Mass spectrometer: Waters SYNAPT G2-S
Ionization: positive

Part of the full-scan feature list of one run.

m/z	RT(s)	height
631.105	68	4.4e2
422.468	68	4.3e2
168.065	68	3.9e2
332.971	68	2.1e2
474.458	69	4.4e2
763.199	69	3.9e2
374.372	69	2.8e2
615.446	69	2.3e2
169.966	69	2.2e2
359.120	69	2.0e2
175.033	70	4.9e2
209.151	70	4.4e2
144.926	70	3.0e2
348.319	70	2.7e2
373.180	70	2.5e2
552.628	70	2.3e2
212.232	70	2.0e2
403.104	70	1.9e2
530.522	71	5.2e2
837.231	71	3.7e2
363.372	71	2.6e2
306.305	71	2.5e2
230.149	71	2.2e2
632.102	71	2.2e2
327.375	71	2.2e2
332.926	71	2.0e2
332.299	71	1.9e2
341.014	72	6.2e2
158.011	72	3.8e2
373.121	72	1.9e2
357.061	73	3.4e2
472.447	73	3.2e2
689.190	74	3.6e2
803.228	74	2.8e2
403.407	74	2.7e2
332.941	74	2.5e2
195.183	74	2.4e2
635.403	74	2.2e2
242.283	75	2.4e2
664.449	75	2.1e2
726.221	75	2.0e2
474.462	76	4.2e2
346.343	76	3.5e2
786.227	76	2.3e2
401.260	76	1.9e2
803.238	77	3.4e2
411.138	77	2.6e2
207.030	77	2.2e2
637.454	77	1.9e2
500.476	78	3.8e2
632.105	78	3.3e2
310.161	78	3.2e2
663.439	78	2.5e2
286.308	78	2.2e2
188.173	79	3.0e2
144.101	79	3.0e2
282.048	79	2.8e2
571.591	79	2.5e2
637.298	79	2.3e2
489.049	79	2.2e2
125.070	79	2.0e2
247.031	79	1.9e2
360.334	80	3.0e2
212.232	80	2.7e2
408.362	80	2.1e2
633.099	80	1.9e2
197.126	81	3.6e2
226.105	81	2.2e2
708.120	83	5.3e2
170.127	83	4.4e2
403.101	83	3.5e2
231.250	83	2.7e2
342.014	83	2.5e2
402.091	84	6.5e2
143.029	84	4.9e2
375.094	84	4.7e2
178.871	84	3.8e2
161.981	84	3.8e2
639.272	84	2.7e2
350.108	84	2.4e2
331.057	84	2.2e2
233.075	84	2.0e2
258.276	85	5.4e2
143.041	85	3.9e2
429.234	85	3.6e2
134.962	85	2.8e2
230.136	85	2.7e2
199.178	85	2.6e2
231.061	85	2.4e2
275.101	85	2.2e2
140.069	85	2.2e2
473.130	85	2.2e2
359.121	85	2.1e2
633.106	86	3.7e2
230.249	87	3.9e2
489.312	87	2.4e2
166.120	87	2.1e2
802.244	88	4.1e2
503.100	88	4.1e2
230.139	88	3.4e2
348.324	89	3.6e2
394.435	89	2.7e2
614.175	90	4.3e2
613.180	90	4.0e2
785.228	90	2.7e2
195.183	90	1.9e2
472.444	91	3.8e2
787.215	91	2.0e2
504.102	91	2.0e2
104.991	93	2.4e2
376.350	94	3.1e2
376.927	94	2.5e2
374.373	94	2.3e2
310.196	94	2.1e2
762.201	95	6.6e2
538.159	95	4.7e2
282.048	95	2.5e2
305.154	95	2.1e2
529.508	95	2.0e2
387.133	95	2.0e2
174.088	95	2.0e2
708.121	97	5.5e2
368.423	97	2.6e2
785.221	99	3.3e2
681.482	99	3.0e2
149.023	99	2.4e2
335.337	100	5.0e2
242.280	101	3.2e2
262.978	101	3.0e2
503.101	102	3.6e2
217.101	102	3.1e2
389.392	103	5.1e2
836.240	103	3.5e2
614.168	103	3.4e2
418.238	103	3.0e2
403.407	103	2.6e2
208.094	103	2.4e2
429.088	103	2.3e2
221.082	103	2.2e2
332.962	103	2.2e2
333.055	103	1.9e2
552.625	104	2.9e2
129.101	104	2.1e2
453.204	104	2.0e2
571.591	105	3.9e2
240.983	105	3.8e2
373.180	105	2.0e2
801.227	106	6.1e2
837.231	106	4.8e2
542.559	106	4.1e2
365.151	106	3.5e2
725.218	106	2.6e2
615.395	106	2.5e2
531.529	106	2.2e2
489.311	106	2.0e2
321.056	107	3.3e2
142.033	107	2.4e2
403.102	107	2.3e2
637.297	107	2.3e2
182.079	107	2.3e2
488.502	108	4.3e2
460.474	108	4.0e2
429.082	108	3.4e2
150.076	108	3.1e2
523.592	108	2.4e2
231.063	108	2.0e2
615.448	108	1.9e2
114.892	109	4.8e2
321.126	109	2.9e2
542.553	109	2.3e2
519.132	109	2.1e2
154.084	109	2.1e2
265.112	109	2.0e2
782.147	110	5.1e2
171.147	110	4.1e2
326.961	110	2.0e2
366.405	111	4.8e2
472.445	111	4.3e2
633.106	111	2.5e2
124.023	112	4.6e2
631.107	112	4.5e2
327.378	112	2.9e2
360.953	112	2.9e2
430.434	112	2.0e2
709.123	113	3.6e2
802.223	113	2.2e2
400.980	113	2.2e2
389.092	113	2.2e2
663.447	113	2.1e2
305.153	113	2.1e2
837.222	115	4.1e2
392.241	115	3.4e2
359.122	115	2.3e2
533.337	116	2.3e2
142.085	118	3.8e2
440.169	118	2.9e2
136.060	119	6.5e2
191.054	119	1.9e2
332.994	120	2.8e2
332.927	120	2.3e2
144.100	121	2.9e2
503.328	121	2.1e2
613.178	122	5.0e2
283.046	122	2.5e2
266.997	123	2.8e2
152.106	123	2.0e2
763.205	124	4.5e2
363.368	124	4.4e2
104.991	124	3.1e2
614.164	124	2.6e2
531.526	125	2.4e2
552.631	125	1.9e2
280.091	126	2.2e2
681.990	126	2.1e2
417.028	126	2.1e2
356.067	127	4.4e2
614.174	127	3.8e2
333.040	127	2.3e2
371.061	127	2.0e2
570.450	127	1.9e2
474.459	128	4.2e2
357.064	128	3.4e2
785.221	128	2.8e2
262.979	128	2.3e2
523.593	129	2.4e2
149.044	129	2.3e2
430.085	129	2.0e2
402.092	131	2.7e2
343.986	131	2.7e2
503.104	131	2.4e2
710.196	131	2.2e2
489.312	131	2.1e2
139.913	132	5.4e2
538.156	132	5.3e2
708.124	132	4.9e2
422.466	132	4.1e2
726.219	132	2.2e2
282.048	133	3.0e2
326.962	133	2.7e2
214.250	133	2.2e2
148.085	133	2.0e2
373.180	133	2.0e2
270.312	133	1.9e2
306.302	134	3.8e2
266.995	134	3.0e2
125.106	134	2.5e2
803.239	135	4.3e2
836.237	135	3.8e2
261.129	135	3.3e2
356.066	135	3.2e2
242.282	135	2.8e2
149.023	135	2.4e2
360.383	135	2.2e2
401.212	136	5.1e2
363.365	136	2.9e2
332.934	136	2.7e2
281.087	137	6.5e2
488.501	137	5.1e2
252.058	137	4.7e2
158.011	137	3.5e2
277.101	137	3.1e2
539.158	137	2.7e2
529.511	137	2.5e2
375.210	137	2.3e2
332.944	137	1.9e2
408.357	138	3.6e2
709.116	138	3.1e2
783.139	138	2.9e2
543.561	138	2.5e2
136.938	138	2.2e2
571.599	138	2.1e2
253.224	138	2.1e2
407.178	138	1.9e2
782.148	139	4.8e2
530.522	139	4.8e2
614.475	139	2.5e2
265.113	139	2.1e2
133.062	140	4.8e2
259.076	140	3.3e2
174.147	140	3.3e2
392.237	140	2.8e2
218.074	141	5.9e2
500.476	141	4.3e2
418.238	141	3.5e2
570.590	142	6.3e2
144.926	142	3.0e2
374.371	142	2.1e2
537.166	144	4.2e2
440.171	144	3.1e2
394.435	144	3.0e2
209.171	144	2.8e2
332.992	144	2.7e2
194.151	145	6.1e2
312.358	145	4.4e2
763.209	145	3.8e2
474.462	145	3.7e2
614.181	145	3.6e2
304.057	145	3.0e2
118.064	145	2.8e2
343.989	145	2.3e2
533.337	145	1.9e2
615.394	146	3.7e2
228.060	146	3.7e2
332.303	146	2.9e2
489.049	146	2.3e2
838.226	146	2.3e2
150.112	146	2.2e2
551.616	147	3.3e2
725.216	147	3.2e2
114.892	147	2.8e2
165.112	147	2.3e2
681.486	147	2.0e2
221.082	148	2.6e2
547.356	148	2.4e2
538.157	149	4.6e2
348.322	149	3.9e2
256.962	149	3.2e2
689.196	149	2.8e2
191.053	149	2.0e2
503.328	149	2.0e2
429.085	150	3.5e2
130.121	150	3.3e2
430.434	150	2.7e2
332.981	150	2.5e2
297.043	150	2.4e2
528.505	151	4.5e2
502.492	151	3.6e2
207.030	151	3.0e2
327.379	151	2.7e2
297.140	151	2.2e2
764.212	151	2.0e2
403.410	151	1.9e2
423.194	152	6.3e2
262.978	152	2.2e2
258.276	153	4.2e2
332.297	153	2.0e2
374.375	154	2.4e2
504.102	154	2.2e2
785.223	156	3.1e2
360.957	156	2.1e2
312.360	157	3.5e2
708.133	157	3.0e2
365.152	157	2.9e2
199.178	157	2.4e2
275.108	158	5.1e2
313.028	158	3.5e2
429.239	158	2.7e2
180.100	158	2.1e2
208.093	159	2.4e2
236.959	160	3.9e2
375.095	160	3.5e2
368.421	160	3.2e2
414.984	161	6.2e2
522.591	161	4.6e2
708.115	161	4.4e2
376.352	161	4.1e2
196.996	161	4.0e2
209.151	161	3.8e2
150.110	161	2.5e2
783.143	162	4.7e2
488.507	162	3.3e2
297.139	162	2.6e2
637.295	162	2.3e2
190.048	163	5.8e2
689.187	163	3.0e2
402.093	163	2.8e2
280.094	163	2.0e2
257.973	164	4.0e2
326.962	164	2.0e2
538.151	165	3.5e2
571.594	165	3.0e2
392.241	165	2.5e2
242.001	165	2.1e2
401.211	166	3.6e2
663.441	166	2.3e2
533.337	166	2.2e2
709.120	166	2.0e2
270.167	168	4.7e2
409.177	168	2.5e2
242.280	168	2.3e2
150.089	169	6.3e2
779.150	169	6.2e2
226.177	169	4.2e2
688.200	169	4.1e2
416.030	169	2.5e2
332.353	169	2.4e2
144.100	169	2.2e2
170.080	169	2.1e2
363.368	170	4.1e2
269.019	170	3.2e2
160.899	170	3.0e2
327.377	170	2.7e2
531.524	170	2.2e2
635.403	171	2.2e2
220.031	172	3.9e2
332.303	172	2.7e2
151.085	172	2.4e2
204.058	173	5.1e2
394.437	173	4.0e2
236.007	173	3.8e2
